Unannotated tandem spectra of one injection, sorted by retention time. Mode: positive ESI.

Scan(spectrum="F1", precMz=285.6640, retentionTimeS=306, m_z=np.array([109.099, 135.078, 135.115, 153.022, 153.087, 165.023, 170.102, 174.093, 180.091, 200.102, 202.112, 206.107, 209.128, 215.012, 215.119, 224.030, 224.125, 231.079, 232.131, 233.129, 234.130, 242.135, 245.078, 245.137, 251.142, 253.881, 254.143, 260.147, 263.152, 265.149, 266.068, 268.266, 272.155, 274.157, 283.157]), RelativeIntensity=np.array([22, 16, 18, 19, 12, 13, 16, 16, 13, 15, 14, 30, 13, 11, 70, 14, 72, 18, 13, 79, 11, 72, 18, 27, 90, 21, 18, 37, 42, 16, 13, 13, 100, 46, 27]))

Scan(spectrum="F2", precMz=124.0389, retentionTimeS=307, m_z=np.array([80.047, 113.969, 124.037]), RelativeIntensity=np.array([4, 4, 100]))

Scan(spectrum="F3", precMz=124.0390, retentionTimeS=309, m_z=np.array([79.058, 124.038]), RelativeIntensity=np.array([4, 100]))

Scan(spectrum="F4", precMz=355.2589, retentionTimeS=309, m_z=np.array([116.074, 121.098, 130.973, 145.103, 149.097, 159.115, 163.118, 164.063, 181.118, 186.084, 201.056, 203.082, 207.144, 218.123, 223.121, 229.111, 234.156, 241.197, 249.116, 263.183, 271.172, 280.152, 284.692, 302.139, 305.166, 308.254, 319.669, 321.180, 321.249, 322.206, 330.183, 337.239, 338.259, 353.184, 353.226, 353.247]), RelativeIntensity=np.array([27, 22, 26, 25, 21, 76, 24, 24, 33, 22, 31, 24, 23, 24, 21, 25, 24, 47, 21, 36, 28, 23, 24, 22, 25, 37, 24, 100, 36, 22, 34, 29, 40, 23, 79, 56]))

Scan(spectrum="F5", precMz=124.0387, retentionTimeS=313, m_z=np.array([96.043, 124.039]), RelativeIntensity=np.array([5, 100]))

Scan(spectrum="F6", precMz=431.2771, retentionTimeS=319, m_z=np.array([112.031, 131.085, 134.029, 134.044, 136.022, 141.092, 147.072, 159.113, 180.092, 203.134, 222.156, 235.116, 263.895, 277.217, 281.170, 286.174, 301.084, 319.224, 335.104, 337.256, 342.208, 355.259, 357.236, 366.303, 373.264, 382.191, 394.262, 412.229, 412.758, 413.304, 414.307, 415.232, 415.486, 429.230, 429.288, 431.280]), RelativeIntensity=np.array([9, 11, 15, 11, 9, 10, 9, 19, 11, 12, 11, 13, 10, 14, 9, 9, 11, 9, 9, 12, 12, 27, 10, 9, 13, 9, 13, 16, 9, 29, 11, 16, 14, 10, 24, 100]))

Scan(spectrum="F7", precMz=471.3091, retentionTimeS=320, m_z=np.array([105.070, 109.066, 121.103, 133.100, 149.104, 149.133, 159.117, 161.129, 163.146, 167.088, 175.146, 189.157, 205.157, 213.159, 215.177, 227.128, 355.262, 368.194, 397.309, 407.295, 410.201, 411.332, 425.294, 425.354, 429.333, 431.279, 432.290, 437.268, 438.282, 447.273, 453.298, 455.317, 465.247, 469.286, 469.327, 471.306]), RelativeIntensity=np.array([23, 25, 41, 20, 22, 29, 44, 19, 24, 21, 33, 23, 30, 22, 42, 26, 32, 20, 22, 27, 23, 37, 20, 31, 33, 40, 21, 20, 22, 26, 61, 43, 20, 27, 37, 100]))

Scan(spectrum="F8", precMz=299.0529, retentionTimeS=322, m_z=np.array([79.052, 81.070, 109.100, 116.000, 119.046, 126.093, 151.149, 153.053, 158.084, 162.001, 164.978, 167.008, 173.130, 177.113, 200.103, 215.180, 217.098, 219.044, 229.088, 237.137, 242.159, 246.082, 249.965, 253.066, 257.035, 263.084, 269.097, 273.728, 277.162, 279.185, 281.131, 283.181, 288.079, 293.132, 293.206, 297.210]), RelativeIntensity=np.array([66, 57, 89, 86, 51, 97, 54, 71, 83, 57, 83, 51, 57, 63, 71, 49, 83, 54, 66, 71, 71, 57, 74, 94, 100, 83, 74, 51, 97, 46, 57, 80, 57, 54, 94, 100]))

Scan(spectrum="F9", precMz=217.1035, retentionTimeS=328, m_z=np.array([120.083, 121.101, 155.969, 161.126, 177.003, 177.058, 183.093, 199.085, 215.110, 217.104]), RelativeIntensity=np.array([12, 11, 6, 9, 19, 10, 10, 9, 11, 100]))

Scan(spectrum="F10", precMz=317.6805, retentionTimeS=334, m_z=np.array([131.083, 139.037, 145.102, 147.113, 161.093, 163.113, 165.086, 171.035, 176.950, 190.061, 190.080, 198.043, 210.135, 211.126, 225.120, 229.084, 235.145, 241.131, 256.138, 260.230, 263.134, 265.145, 268.144, 274.150, 277.091, 295.170, 296.674, 301.185, 304.156, 305.163, 306.172, 306.672, 307.174, 308.177, 313.161, 315.183]), RelativeIntensity=np.array([15, 10, 18, 13, 10, 10, 18, 10, 11, 10, 10, 11, 13, 10, 11, 10, 11, 10, 19, 14, 10, 28, 13, 19, 11, 26, 13, 19, 14, 11, 100, 43, 24, 10, 11, 11]))

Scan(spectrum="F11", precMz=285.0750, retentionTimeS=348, m_z=np.array([79.052, 89.062, 101.106, 109.084, 118.122, 120.087, 121.062, 147.068, 153.041, 153.107, 161.090, 170.017, 173.131, 193.133, 213.053, 216.039, 224.117, 227.187, 230.088, 241.047, 242.043, 255.156, 257.243, 266.207, 269.039, 270.056, 280.267, 283.225, 283.259]), RelativeIntensity=np.array([50, 46, 43, 30, 23, 46, 54, 54, 63, 34, 41, 21, 29, 57, 59, 30, 46, 54, 38, 46, 55, 59, 38, 39, 68, 100, 57, 64, 41]))

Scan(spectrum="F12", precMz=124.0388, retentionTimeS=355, m_z=np.array([80.052, 124.039]), RelativeIntensity=np.array([5, 100]))

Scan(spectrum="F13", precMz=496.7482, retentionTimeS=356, m_z=np.array([119.088, 170.996, 185.009, 203.180, 215.176, 231.011, 265.058, 305.015, 323.027, 412.213, 451.073, 476.236, 476.732, 478.259, 480.317, 485.242, 485.740, 486.247, 486.742, 487.745]), RelativeIntensity=np.array([4, 6, 4, 8, 4, 3, 5, 8, 4, 6, 15, 20, 9, 5, 3, 100, 37, 12, 5, 5]))

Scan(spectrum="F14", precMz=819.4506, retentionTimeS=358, m_z=np.array([85.030, 129.101, 136.072, 155.084, 159.092, 183.988, 191.179, 250.117, 267.090, 269.058, 272.123, 281.061, 282.197, 299.073, 313.165, 319.025, 343.057, 344.151, 350.166, 361.071, 362.077, 403.181, 439.370, 474.331, 481.367, 626.826, 697.502, 698.874, 699.330, 742.268, 815.926, 816.437, 816.694, 816.937, 817.422, 819.451]), RelativeIntensity=np.array([5, 4, 6, 5, 3, 3, 4, 3, 3, 3, 3, 5, 4, 6, 3, 3, 3, 3, 3, 22, 3, 3, 4, 3, 4, 3, 3, 3, 3, 3, 3, 13, 10, 5, 3, 100]))

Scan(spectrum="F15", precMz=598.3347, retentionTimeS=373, m_z=np.array([113.041, 121.102, 124.039, 162.054, 163.059, 190.049, 191.048, 203.080, 208.060, 209.066, 355.257, 421.270, 481.093, 499.107, 511.273, 517.281, 529.281, 529.958, 530.291, 547.298, 548.292, 565.307, 566.302, 567.323, 575.239, 575.287, 576.291, 577.321, 593.301, 595.346]), RelativeIntensity=np.array([3, 3, 4, 67, 15, 21, 4, 4, 100, 10, 5, 3, 4, 3, 12, 5, 13, 3, 4, 18, 9, 12, 4, 3, 6, 41, 17, 4, 3, 5]))

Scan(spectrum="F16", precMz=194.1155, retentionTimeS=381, m_z=np.array([97.063, 99.987, 121.000, 133.101, 133.930, 135.030, 135.046, 135.963, 136.090, 138.043, 167.020, 167.064, 189.030, 194.119]), RelativeIntensity=np.array([6, 7, 11, 6, 7, 9, 9, 7, 7, 6, 6, 14, 8, 100]))

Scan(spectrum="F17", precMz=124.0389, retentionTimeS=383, m_z=np.array([78.033, 80.052, 108.956, 115.969, 124.037]), RelativeIntensity=np.array([5, 5, 4, 3, 100]))

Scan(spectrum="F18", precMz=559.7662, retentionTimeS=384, m_z=np.array([114.898, 127.039, 135.119, 136.076, 145.056, 149.133, 156.074, 171.000, 175.143, 177.163, 203.174, 213.123, 231.017, 249.028, 305.022, 323.041, 355.265, 392.667, 409.071, 451.073, 459.301, 521.308, 539.182, 539.254, 539.350, 539.750, 540.045, 542.356, 544.882, 548.258, 548.690, 548.756, 549.253, 549.765, 557.299, 559.773]), RelativeIntensity=np.array([6, 13, 4, 4, 6, 4, 4, 7, 5, 4, 5, 5, 6, 9, 9, 7, 4, 5, 6, 17, 5, 5, 6, 9, 5, 7, 4, 4, 5, 100, 4, 50, 6, 9, 4, 5]))

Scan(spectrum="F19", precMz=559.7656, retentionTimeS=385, m_z=np.array([95.087, 127.044, 151.144, 175.107, 175.142, 177.133, 185.130, 187.151, 189.167, 197.134, 231.216, 236.132, 247.048, 249.023, 265.185, 270.147, 293.212, 306.676, 323.025, 331.019, 355.263, 451.077, 453.073, 455.398, 490.197, 525.354, 539.254, 539.497, 539.760, 539.938, 541.831, 548.259, 548.757, 549.263, 554.467, 557.225]), RelativeIntensity=np.array([12, 8, 9, 8, 9, 12, 15, 8, 13, 9, 9, 8, 8, 8, 10, 8, 8, 10, 18, 8, 10, 23, 8, 11, 10, 9, 14, 8, 14, 8, 8, 100, 73, 23, 8, 8]))

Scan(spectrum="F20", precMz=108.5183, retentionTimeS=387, m_z=np.array([77.997, 82.998, 87.004, 97.991]), RelativeIntensity=np.array([84, 100, 78, 81]))

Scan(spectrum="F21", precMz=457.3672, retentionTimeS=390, m_z=np.array([95.085, 119.084, 121.101, 133.101, 135.117, 145.098, 147.117, 149.131, 159.118, 161.131, 173.134, 175.149, 187.148, 189.163, 191.179, 193.157, 201.163, 203.178, 205.159, 207.173, 215.177, 217.194, 219.172, 223.171, 231.176, 233.189, 245.187, 381.311, 409.346, 421.347, 422.345, 427.352, 439.357, 440.359, 455.345, 457.370]), RelativeIntensity=np.array([12, 11, 14, 15, 15, 11, 15, 13, 15, 25, 13, 26, 16, 31, 10, 23, 14, 25, 33, 31, 13, 11, 23, 12, 16, 57, 10, 12, 22, 52, 22, 11, 100, 26, 23, 72]))

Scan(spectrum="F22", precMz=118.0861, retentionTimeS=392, m_z=np.array([116.964, 117.069, 117.960, 118.085]), RelativeIntensity=np.array([13, 7, 10, 100]))

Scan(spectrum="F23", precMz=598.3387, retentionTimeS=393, m_z=np.array([146.061, 147.059, 147.115, 148.025, 157.097, 162.055, 163.061, 187.148, 190.050, 192.062, 200.224, 208.059, 209.060, 220.079, 237.088, 247.163, 337.260, 337.281, 355.265, 356.264, 485.223, 511.816, 528.266, 529.310, 555.664, 557.322, 562.324, 573.272, 575.286, 575.332, 581.348, 594.346, 596.210, 596.330, 596.371, 598.336]), RelativeIntensity=np.array([4, 5, 6, 4, 5, 50, 6, 5, 10, 4, 4, 100, 7, 5, 4, 7, 5, 6, 38, 8, 4, 5, 4, 4, 4, 5, 8, 4, 5, 12, 4, 4, 4, 5, 7, 13]))

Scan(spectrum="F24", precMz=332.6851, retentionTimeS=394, m_z=np.array([95.084, 113.061, 128.062, 131.076, 143.087, 148.045, 151.069, 179.103, 183.032, 197.060, 202.076, 211.146, 214.133, 217.153, 218.149, 227.158, 230.133, 231.139, 232.151, 234.147, 236.161, 248.143, 249.144, 252.127, 253.131, 257.084, 261.137, 262.137, 268.881, 271.145, 279.142, 280.145, 297.154, 309.135, 312.173, 321.171]), RelativeIntensity=np.array([22, 20, 16, 17, 19, 16, 15, 15, 16, 19, 15, 15, 15, 15, 15, 19, 19, 54, 23, 15, 19, 16, 23, 17, 40, 15, 15, 42, 20, 100, 66, 47, 18, 15, 33, 25]))

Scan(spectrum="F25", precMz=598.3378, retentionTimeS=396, m_z=np.array([133.100, 144.044, 162.053, 163.056, 190.049, 208.059, 209.061, 355.262, 356.263, 562.312, 575.273, 575.326, 580.326]), RelativeIntensity=np.array([3, 4, 53, 5, 15, 100, 9, 30, 8, 4, 4, 6, 5]))

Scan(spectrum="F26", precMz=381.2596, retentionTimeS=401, m_z=np.array([81.071, 102.055, 151.074, 179.144, 184.072, 187.112, 201.131, 213.081, 218.163, 226.020, 253.195, 256.092, 259.051, 268.297, 279.227, 285.118, 290.162, 300.073, 302.219, 303.172, 320.149, 322.167, 324.675, 327.151, 330.178, 332.215, 334.195, 339.178, 340.192, 349.973, 361.197, 366.238, 379.151, 379.246, 379.302, 381.261]), RelativeIntensity=np.array([3, 3, 3, 3, 3, 3, 3, 5, 2, 5, 2, 2, 4, 2, 2, 6, 3, 2, 3, 3, 3, 3, 4, 3, 4, 3, 3, 3, 6, 3, 4, 2, 3, 9, 2, 100]))

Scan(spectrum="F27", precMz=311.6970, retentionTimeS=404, m_z=np.array([93.072, 95.089, 109.099, 123.116, 136.117, 149.129, 156.082, 173.128, 178.110, 179.100, 182.057, 197.127, 203.091, 211.146, 217.144, 229.037, 229.102, 232.141, 237.046, 247.110, 250.158, 251.155, 260.151, 268.170, 269.102, 269.131, 277.175, 279.127, 283.162, 285.250, 289.183, 291.185, 291.681, 293.209, 300.186, 300.693]), RelativeIntensity=np.array([10, 12, 16, 17, 10, 11, 13, 12, 12, 10, 14, 12, 10, 10, 20, 15, 11, 18, 12, 10, 11, 10, 11, 16, 12, 10, 21, 12, 14, 10, 27, 19, 10, 22, 100, 40]))

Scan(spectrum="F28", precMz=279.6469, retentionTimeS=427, m_z=np.array([86.095, 104.105, 112.020, 112.993, 118.919, 123.125, 125.000, 133.037, 136.929, 162.945, 163.014, 166.058, 172.941, 180.961, 184.072, 210.971, 213.961, 217.952, 225.128, 226.015, 228.971, 240.099, 241.100, 266.051]), RelativeIntensity=np.array([12, 10, 7, 21, 15, 7, 14, 8, 14, 10, 7, 9, 8, 8, 37, 7, 6, 8, 7, 8, 6, 100, 8, 7]))

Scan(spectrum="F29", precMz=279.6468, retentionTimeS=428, m_z=np.array([82.073, 87.044, 99.042, 99.083, 109.105, 110.975, 118.922, 119.011, 124.999, 136.931, 154.942, 162.955, 166.050, 180.987, 181.022, 181.059, 184.075, 189.031, 201.109, 228.119, 228.980, 234.929, 240.098, 241.177, 270.141]), RelativeIntensity=np.array([20, 17, 20, 18, 23, 18, 15, 21, 29, 20, 30, 21, 22, 15, 26, 22, 57, 16, 16, 15, 38, 20, 100, 16, 17]))

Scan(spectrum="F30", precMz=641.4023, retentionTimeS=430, m_z=np.array([121.105, 134.061, 135.116, 152.072, 165.090, 182.077, 189.163, 193.966, 200.089, 204.186, 260.797, 265.004, 266.078, 295.227, 297.239, 302.304, 337.292, 351.265, 382.213, 440.354, 449.190, 497.239, 515.429, 516.310, 554.247, 567.194, 586.203, 595.285, 596.289, 622.395, 638.327, 638.404, 638.891, 639.361, 639.401, 641.403]), RelativeIntensity=np.array([6, 20, 5, 13, 4, 4, 4, 6, 7, 4, 5, 6, 5, 8, 4, 5, 5, 4, 4, 5, 4, 4, 4, 6, 5, 5, 4, 10, 6, 5, 31, 18, 7, 5, 7, 100]))

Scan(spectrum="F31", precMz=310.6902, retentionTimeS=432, m_z=np.array([83.083, 85.100, 107.085, 109.098, 121.102, 155.090, 171.054, 177.159, 187.149, 196.098, 207.114, 210.106, 225.116, 227.154, 234.147, 239.017, 248.249, 249.151, 253.144, 255.114, 257.147, 265.253, 269.980, 277.138, 277.219, 279.170, 287.169, 287.898, 288.177, 289.163, 291.186, 295.042, 298.177, 298.677, 307.179, 309.130]), RelativeIntensity=np.array([10, 11, 22, 11, 35, 12, 11, 15, 11, 16, 12, 10, 13, 35, 11, 11, 11, 34, 17, 11, 22, 29, 12, 11, 11, 12, 16, 11, 11, 11, 14, 15, 100, 37, 34, 43]))

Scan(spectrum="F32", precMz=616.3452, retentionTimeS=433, m_z=np.array([135.116, 136.081, 173.071, 189.161, 203.181, 231.144, 259.122, 263.232, 264.888, 268.047, 283.019, 286.066, 313.273, 337.266, 362.025, 388.195, 395.266, 419.367, 439.216, 473.191, 513.291, 526.340, 550.308, 555.106, 573.225, 573.364, 574.735, 579.294, 586.488, 591.276, 592.673, 598.337, 602.997, 614.118, 614.327, 616.349]), RelativeIntensity=np.array([7, 7, 8, 10, 25, 7, 8, 9, 7, 9, 15, 83, 8, 19, 7, 8, 7, 7, 10, 11, 14, 8, 8, 7, 9, 11, 9, 7, 7, 7, 7, 9, 9, 11, 7, 100]))

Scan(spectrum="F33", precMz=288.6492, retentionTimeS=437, m_z=np.array([79.054, 81.068, 86.098, 88.866, 104.105, 109.099, 111.078, 124.118, 145.997, 161.095, 167.040, 181.026, 184.071, 196.936, 215.971, 223.994, 230.028, 233.076, 237.996, 240.099, 241.097, 251.999, 256.002, 256.097, 258.021, 258.102, 259.014, 278.133, 282.079, 287.137]), RelativeIntensity=np.array([19, 13, 29, 14, 19, 18, 15, 14, 13, 14, 15, 19, 100, 27, 15, 18, 14, 14, 35, 100, 13, 14, 51, 17, 15, 13, 14, 18, 12, 31]))

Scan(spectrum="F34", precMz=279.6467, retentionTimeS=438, m_z=np.array([95.088, 112.992, 118.919, 120.923, 136.929, 137.002, 137.098, 163.015, 169.041, 172.866, 180.112, 184.074, 204.076, 210.966, 212.122, 228.958, 240.102, 240.238, 249.105, 250.101, 260.179, 271.123, 275.925]), RelativeIntensity=np.array([100, 24, 53, 22, 48, 30, 30, 44, 28, 29, 27, 69, 24, 44, 31, 29, 24, 29, 25, 33, 24, 29, 28]))

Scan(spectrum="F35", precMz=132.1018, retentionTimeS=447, m_z=np.array([86.098, 87.083, 90.949, 98.017, 105.068, 111.019, 111.064, 113.965, 132.103]), RelativeIntensity=np.array([100, 5, 5, 10, 4, 7, 6, 8, 65]))

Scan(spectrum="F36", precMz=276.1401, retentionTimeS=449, m_z=np.array([83.073, 95.087, 97.100, 136.930, 152.008, 154.939, 164.986, 170.911, 180.934, 190.913, 193.927, 212.957, 213.952, 215.957, 226.940, 228.980, 230.159, 230.933, 232.982, 235.976, 238.964, 239.237, 239.975, 241.117, 244.950, 246.946, 247.947, 248.954, 254.840, 264.116, 269.978, 270.994, 271.984, 272.980, 273.981, 274.273]), RelativeIntensity=np.array([11, 15, 23, 15, 13, 13, 13, 18, 13, 12, 21, 22, 39, 17, 62, 14, 14, 15, 14, 14, 12, 43, 15, 12, 29, 24, 14, 14, 12, 16, 80, 18, 100, 12, 34, 40]))

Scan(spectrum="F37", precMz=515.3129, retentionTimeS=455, m_z=np.array([83.086, 86.099, 102.056, 104.107, 136.929, 146.982, 184.075, 313.272, 330.164, 353.266, 419.255, 459.247, 460.257, 478.337, 496.333, 496.821, 497.340, 497.844, 513.320, 515.314]), RelativeIntensity=np.array([3, 10, 8, 42, 4, 8, 5, 14, 3, 4, 4, 100, 16, 5, 4, 4, 3, 4, 7, 82]))

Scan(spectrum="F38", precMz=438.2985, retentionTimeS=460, m_z=np.array([83.084, 108.083, 109.100, 133.103, 135.121, 137.093, 143.086, 147.115, 151.146, 169.054, 171.121, 173.025, 177.072, 183.123, 187.145, 189.167, 191.180, 201.123, 203.170, 205.111, 207.142, 243.983, 272.244, 299.203, 299.256, 305.873, 309.221, 310.228, 336.093, 372.100, 382.126, 395.777, 397.272, 409.789, 422.304, 438.301]), RelativeIntensity=np.array([13, 13, 14, 15, 15, 15, 12, 16, 13, 19, 23, 13, 13, 26, 14, 29, 14, 13, 17, 13, 30, 16, 14, 13, 16, 15, 25, 13, 22, 13, 13, 15, 24, 16, 17, 100]))

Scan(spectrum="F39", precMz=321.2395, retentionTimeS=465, m_z=np.array([83.085, 84.089, 107.085, 109.099, 123.044, 123.123, 126.061, 127.150, 141.024, 151.119, 153.984, 173.146, 175.074, 178.134, 183.113, 184.071, 199.140, 231.134, 238.038, 242.274, 247.100, 266.999, 269.798, 270.168, 277.157, 278.107, 281.121, 294.909, 301.267, 304.259, 305.076, 308.093, 319.213, 321.240]), RelativeIntensity=np.array([7, 3, 5, 5, 6, 6, 7, 6, 8, 7, 3, 7, 6, 7, 5, 8, 8, 9, 8, 4, 5, 7, 4, 7, 6, 8, 6, 8, 5, 8, 7, 4, 4, 100]))

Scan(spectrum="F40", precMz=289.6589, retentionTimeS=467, m_z=np.array([81.070, 86.098, 97.066, 104.108, 124.999, 141.003, 159.001, 165.026, 184.072, 189.008, 193.189, 196.928, 199.932, 208.942, 214.939, 237.987, 240.099, 241.100, 247.241, 256.006, 256.119, 257.020, 268.118, 269.071, 274.029, 276.155, 288.142]), RelativeIntensity=np.array([12, 10, 9, 11, 8, 12, 13, 8, 49, 9, 8, 19, 10, 11, 20, 17, 100, 25, 9, 24, 13, 9, 15, 9, 9, 9, 16]))

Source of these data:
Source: Mus musculus
MS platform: maXis
Preparation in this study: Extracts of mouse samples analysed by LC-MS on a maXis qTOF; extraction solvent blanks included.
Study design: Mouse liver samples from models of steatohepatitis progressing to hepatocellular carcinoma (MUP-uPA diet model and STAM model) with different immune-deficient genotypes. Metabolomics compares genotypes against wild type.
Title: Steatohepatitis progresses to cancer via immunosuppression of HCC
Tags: HCC, NAFLD, NASH
